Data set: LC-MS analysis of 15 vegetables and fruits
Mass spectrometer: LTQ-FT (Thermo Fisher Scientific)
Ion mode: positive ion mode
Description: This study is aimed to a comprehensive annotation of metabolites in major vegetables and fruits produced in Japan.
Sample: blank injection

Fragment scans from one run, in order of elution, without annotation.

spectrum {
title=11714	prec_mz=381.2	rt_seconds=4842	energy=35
	308.3 = 0.24
	363.2 = 1.00
	364.3 = 0.05
}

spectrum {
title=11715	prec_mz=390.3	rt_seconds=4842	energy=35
	341.3 = 1.00
	359.0 = 0.14
	372.3 = 0.06
}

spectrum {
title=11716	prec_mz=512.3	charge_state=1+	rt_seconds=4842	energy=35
	166.8 = 0.10
	175.0 = 0.10
	198.4 = 0.11
	227.6 = 0.18
	235.3 = 0.17
	239.0 = 0.12
	240.5 = 0.15
	282.6 = 0.15
	300.2 = 0.43
	327.5 = 0.17
	337.3 = 0.20
	371.4 = 0.35
	385.8 = 0.18
	390.9 = 0.18
	415.7 = 0.20
	430.1 = 0.21
	445.3 = 0.23
	449.7 = 0.12
	450.8 = 0.22
	463.0 = 0.18
	466.3 = 0.36
	469.4 = 0.12
	470.8 = 0.30
	476.6 = 0.31
	479.5 = 0.29
	493.1 = 0.29
	494.4 = 0.61
	495.2 = 1.00
}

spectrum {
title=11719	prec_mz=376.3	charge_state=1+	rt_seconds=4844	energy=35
	138.8 = 0.14
	143.5 = 0.07
	150.9 = 0.17
	168.8 = 0.07
	199.0 = 0.07
	209.2 = 0.06
	241.4 = 0.08
	269.0 = 0.07
	277.2 = 0.09
	292.4 = 0.07
	294.2 = 0.11
	305.4 = 0.12
	308.4 = 0.16
	309.1 = 0.09
	313.2 = 0.08
	318.6 = 0.07
	320.0 = 0.10
	326.3 = 0.12
	327.3 = 0.53
	328.3 = 0.07
	330.4 = 0.14
	341.2 = 1.00
	344.4 = 0.09
	345.3 = 0.08
	356.1 = 0.11
	358.1 = 0.43
	359.1 = 0.91
	364.4 = 0.15
}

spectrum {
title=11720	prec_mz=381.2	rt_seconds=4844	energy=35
	308.3 = 0.23
	335.2 = 0.04
	363.2 = 1.00
}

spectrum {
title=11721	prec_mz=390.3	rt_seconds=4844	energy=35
	341.2 = 1.00
	359.2 = 0.09
}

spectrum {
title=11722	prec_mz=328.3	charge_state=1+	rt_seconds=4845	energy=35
	214.1 = 0.06
	228.2 = 0.06
	250.2 = 0.07
	282.3 = 0.08
	292.2 = 0.05
	310.2 = 1.00
	311.3 = 0.05
}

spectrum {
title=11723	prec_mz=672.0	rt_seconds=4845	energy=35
	215.1 = 0.14
	235.2 = 0.18
	239.3 = 0.14
	265.2 = 0.14
	296.3 = 0.15
	337.2 = 0.20
	350.3 = 0.15
	363.3 = 0.16
	399.2 = 0.25
	427.1 = 0.16
	455.2 = 0.58
	465.5 = 0.26
	470.9 = 0.18
	502.4 = 0.17
	513.0 = 0.31
	517.4 = 0.18
	524.3 = 0.22
	564.1 = 0.60
	583.4 = 0.20
	597.3 = 0.21
	625.6 = 0.16
	626.5 = 0.26
	638.3 = 0.13
	639.7 = 0.19
	644.1 = 0.26
	651.0 = 0.43
	653.2 = 1.00
	654.0 = 0.78
}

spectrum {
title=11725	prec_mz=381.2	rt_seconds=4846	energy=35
	308.3 = 0.25
	363.2 = 1.00
}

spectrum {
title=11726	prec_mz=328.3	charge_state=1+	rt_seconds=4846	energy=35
	214.2 = 0.07
	250.2 = 0.11
	282.3 = 0.09
	292.2 = 0.05
	310.2 = 1.00
}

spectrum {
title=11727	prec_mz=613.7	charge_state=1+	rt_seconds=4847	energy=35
	176.7 = 0.08
	279.2 = 0.07
	305.1 = 0.09
	306.1 = 0.17
	307.4 = 0.57
	309.2 = 0.11
	323.2 = 0.12
	348.7 = 0.12
	382.9 = 0.07
	387.1 = 0.09
	397.2 = 0.29
	409.2 = 0.29
	415.2 = 0.27
	427.4 = 0.16
	455.1 = 0.10
	481.3 = 0.18
	485.4 = 0.09
	493.1 = 0.10
	503.2 = 0.21
	527.5 = 0.20
	552.3 = 0.15
	554.1 = 0.12
	565.5 = 0.12
	567.3 = 0.52
	590.8 = 0.23
	595.3 = 1.00
	596.1 = 0.29
	605.0 = 0.14
}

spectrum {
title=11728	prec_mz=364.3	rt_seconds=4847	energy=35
	113.0 = 0.07
	123.0 = 0.12
	125.1 = 0.07
	132.9 = 0.10
	139.9 = 0.06
	147.0 = 0.13
	164.3 = 0.10
	169.0 = 0.06
	191.2 = 0.08
	193.0 = 0.08
	196.1 = 0.06
	223.7 = 0.06
	241.1 = 0.12
	295.4 = 0.11
	299.2 = 0.07
	301.2 = 0.12
	311.0 = 0.06
	315.2 = 0.08
	320.4 = 0.08
	323.4 = 0.12
	329.1 = 0.32
	333.1 = 0.37
	341.0 = 0.11
	346.1 = 1.00
	347.0 = 0.67
	349.5 = 0.16
	351.7 = 0.14
	355.4 = 0.56
}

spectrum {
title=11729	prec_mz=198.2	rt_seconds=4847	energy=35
	66.9 = 0.15
	68.8 = 0.45
	70.8 = 0.08
	71.9 = 0.20
	78.9 = 0.18
	80.9 = 0.51
	83.0 = 1.00
	84.9 = 0.11
	85.8 = 0.22
	92.9 = 0.40
	94.9 = 0.44
	96.0 = 0.08
	96.9 = 0.96
	99.9 = 0.22
	106.9 = 0.54
	109.0 = 0.20
	111.0 = 0.27
	113.9 = 0.33
	120.9 = 0.51
	124.1 = 0.10
	125.0 = 0.19
	128.0 = 0.26
	135.0 = 0.09
	142.2 = 0.09
	156.0 = 0.15
	163.1 = 0.21
	180.1 = 0.18
	181.2 = 0.14
}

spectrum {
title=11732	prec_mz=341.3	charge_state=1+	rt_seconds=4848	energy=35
	307.2 = 0.05
	325.2 = 1.00
}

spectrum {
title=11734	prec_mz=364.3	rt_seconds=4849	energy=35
	135.0 = 0.11
	147.0 = 0.12
	160.9 = 0.17
	180.9 = 0.11
	189.1 = 0.13
	221.8 = 0.10
	227.0 = 0.08
	234.1 = 0.07
	237.2 = 0.21
	262.3 = 0.07
	265.1 = 0.07
	286.4 = 0.10
	295.2 = 0.09
	297.2 = 0.12
	306.3 = 0.15
	307.0 = 0.16
	318.1 = 0.10
	320.2 = 0.08
	322.8 = 0.26
	328.0 = 0.06
	328.9 = 0.16
	333.1 = 0.19
	341.1 = 0.06
	346.2 = 1.00
	347.3 = 0.41
	349.7 = 0.11
	355.1 = 0.42
	355.7 = 0.34
}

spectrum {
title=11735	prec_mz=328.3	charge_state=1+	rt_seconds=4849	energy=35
	228.1 = 0.04
	282.2 = 0.07
	292.2 = 0.07
	310.2 = 1.00
	311.1 = 0.04
}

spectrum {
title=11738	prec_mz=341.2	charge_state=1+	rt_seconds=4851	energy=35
	307.2 = 0.07
	325.2 = 1.00
}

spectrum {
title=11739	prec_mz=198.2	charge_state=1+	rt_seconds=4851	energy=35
	66.9 = 0.18
	68.9 = 0.48
	71.8 = 0.14
	78.9 = 0.20
	81.0 = 0.56
	82.9 = 0.95
	84.9 = 0.11
	85.9 = 0.25
	92.9 = 0.47
	94.9 = 0.59
	96.0 = 0.09
	97.0 = 1.00
	99.9 = 0.39
	106.9 = 0.50
	109.0 = 0.14
	111.0 = 0.40
	113.9 = 0.33
	120.9 = 0.56
	123.0 = 0.11
	125.0 = 0.25
	128.0 = 0.28
	134.9 = 0.19
	139.0 = 0.08
	142.0 = 0.08
	156.0 = 0.08
	163.1 = 0.22
	180.1 = 0.30
	181.1 = 0.08
}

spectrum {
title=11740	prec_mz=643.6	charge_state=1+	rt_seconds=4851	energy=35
	303.4 = 0.12
	308.5 = 0.11
	315.1 = 0.11
	327.0 = 0.09
	335.3 = 0.55
	336.5 = 0.41
	355.1 = 0.17
	362.5 = 0.26
	383.2 = 0.11
	397.4 = 0.22
	411.5 = 0.10
	415.5 = 0.14
	419.0 = 0.16
	429.0 = 0.15
	459.8 = 0.23
	469.2 = 0.11
	496.4 = 0.13
	503.3 = 0.16
	511.5 = 0.09
	543.0 = 0.21
	546.7 = 0.13
	557.3 = 0.12
	597.1 = 0.10
	601.3 = 0.11
	619.5 = 0.14
	625.3 = 1.00
	626.7 = 0.16
	643.7 = 0.09
}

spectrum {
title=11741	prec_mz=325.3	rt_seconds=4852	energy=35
	156.9 = 0.04
	247.3 = 0.07
	267.3 = 0.04
	268.2 = 0.25
	269.2 = 1.00
	307.2 = 0.31
}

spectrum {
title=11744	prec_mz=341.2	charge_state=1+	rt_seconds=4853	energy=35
	307.2 = 0.07
	325.2 = 1.00
}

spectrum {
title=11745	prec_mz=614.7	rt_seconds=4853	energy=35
	199.0 = 0.19
	227.3 = 0.53
	267.0 = 0.25
	305.4 = 0.43
	306.7 = 0.60
	307.4 = 1.00
	308.9 = 0.45
	312.5 = 0.30
	313.3 = 0.24
	315.1 = 0.23
	336.9 = 0.26
	350.5 = 0.25
	411.1 = 0.30
	416.1 = 0.35
	417.5 = 0.30
	478.1 = 0.24
	499.7 = 0.31
	526.3 = 0.27
	542.7 = 0.20
	547.2 = 0.40
	551.7 = 0.98
	555.2 = 0.27
	568.7 = 0.65
	570.9 = 0.28
	577.1 = 0.37
	578.2 = 0.40
	596.3 = 0.91
	597.3 = 0.67
}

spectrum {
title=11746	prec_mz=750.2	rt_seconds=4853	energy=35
	258.8 = 0.15
	292.5 = 0.16
	309.5 = 0.35
	353.8 = 0.16
	434.4 = 0.14
	461.4 = 0.21
	487.3 = 0.20
	503.1 = 0.16
	506.2 = 0.40
	526.2 = 0.18
	556.7 = 0.24
	589.3 = 0.28
	593.9 = 0.15
	633.1 = 0.28
	678.3 = 0.17
	689.9 = 0.24
	692.0 = 0.24
	697.4 = 0.19
	704.4 = 0.41
	705.6 = 0.39
	708.8 = 1.00
	714.7 = 0.15
	716.9 = 0.28
	721.6 = 0.35
	728.7 = 0.23
	731.5 = 0.44
	732.6 = 0.40
	750.5 = 0.36
}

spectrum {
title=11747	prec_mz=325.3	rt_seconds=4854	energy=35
	156.9 = 0.04
	186.2 = 0.07
	213.1 = 0.05
	247.3 = 0.06
	267.2 = 0.04
	268.2 = 0.27
	269.1 = 1.00
	307.2 = 0.40
	308.3 = 0.05
}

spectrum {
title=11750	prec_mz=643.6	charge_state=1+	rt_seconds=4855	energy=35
	211.1 = 0.08
	259.2 = 0.06
	297.3 = 0.09
	335.4 = 1.00
	336.4 = 0.18
	339.1 = 0.06
	345.3 = 0.08
	353.1 = 0.23
	368.0 = 0.09
	369.2 = 0.06
	389.5 = 0.06
	411.3 = 0.07
	414.0 = 0.07
	463.4 = 0.09
	484.2 = 0.07
	518.2 = 0.11
	560.8 = 0.09
	564.1 = 0.14
	585.5 = 0.14
	586.3 = 0.11
	594.0 = 0.06
	597.7 = 0.16
	601.9 = 0.07
	607.4 = 0.06
	611.5 = 0.10
	625.7 = 0.25
	626.4 = 0.08
	635.5 = 0.06
}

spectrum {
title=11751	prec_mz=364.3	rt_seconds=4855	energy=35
	105.1 = 0.19
	125.1 = 0.10
	141.1 = 0.14
	149.0 = 0.23
	153.0 = 0.09
	155.2 = 0.16
	165.0 = 0.08
	186.0 = 0.13
	202.8 = 0.15
	209.9 = 0.15
	237.1 = 0.09
	238.2 = 0.08
	256.3 = 0.14
	261.5 = 0.11
	265.1 = 0.11
	276.3 = 0.21
	277.1 = 0.12
	301.0 = 0.24
	305.4 = 0.25
	321.0 = 0.25
	323.2 = 0.28
	333.2 = 0.51
	346.2 = 1.00
	347.0 = 0.70
	349.3 = 0.13
	354.6 = 0.27
	355.4 = 0.46
	360.1 = 0.11
}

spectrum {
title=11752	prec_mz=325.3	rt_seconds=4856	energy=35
	109.1 = 0.05
	170.8 = 0.04
	186.1 = 0.08
	213.1 = 0.04
	247.2 = 0.09
	268.1 = 0.31
	269.1 = 1.00
	307.2 = 0.36
}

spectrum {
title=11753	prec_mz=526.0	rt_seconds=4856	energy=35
	179.0 = 0.20
	242.8 = 0.11
	250.9 = 0.14
	257.1 = 0.11
	267.4 = 0.12
	288.9 = 0.15
	311.0 = 0.14
	319.1 = 0.11
	327.2 = 0.60
	347.3 = 0.17
	367.0 = 0.56
	385.0 = 0.22
	397.3 = 0.18
	404.4 = 0.13
	431.1 = 0.23
	438.3 = 0.29
	447.4 = 0.10
	451.2 = 0.15
	452.4 = 0.20
	465.3 = 0.22
	467.5 = 0.36
	480.1 = 0.13
	490.3 = 0.17
	493.5 = 0.31
	494.6 = 0.63
	507.7 = 0.93
	508.4 = 1.00
	509.3 = 0.79
}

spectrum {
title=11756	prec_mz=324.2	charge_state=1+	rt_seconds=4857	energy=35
	212.1 = 0.04
	268.1 = 1.00
}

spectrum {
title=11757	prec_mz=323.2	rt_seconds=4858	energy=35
	109.0 = 0.05
	121.1 = 0.06
	136.9 = 0.04
	154.9 = 0.04
	168.9 = 0.04
	175.1 = 0.04
	182.9 = 0.04
	245.1 = 0.09
	247.2 = 0.07
	263.2 = 0.08
	265.2 = 0.06
	268.1 = 1.00
	287.1 = 0.04
	305.2 = 0.29
	308.3 = 0.04
}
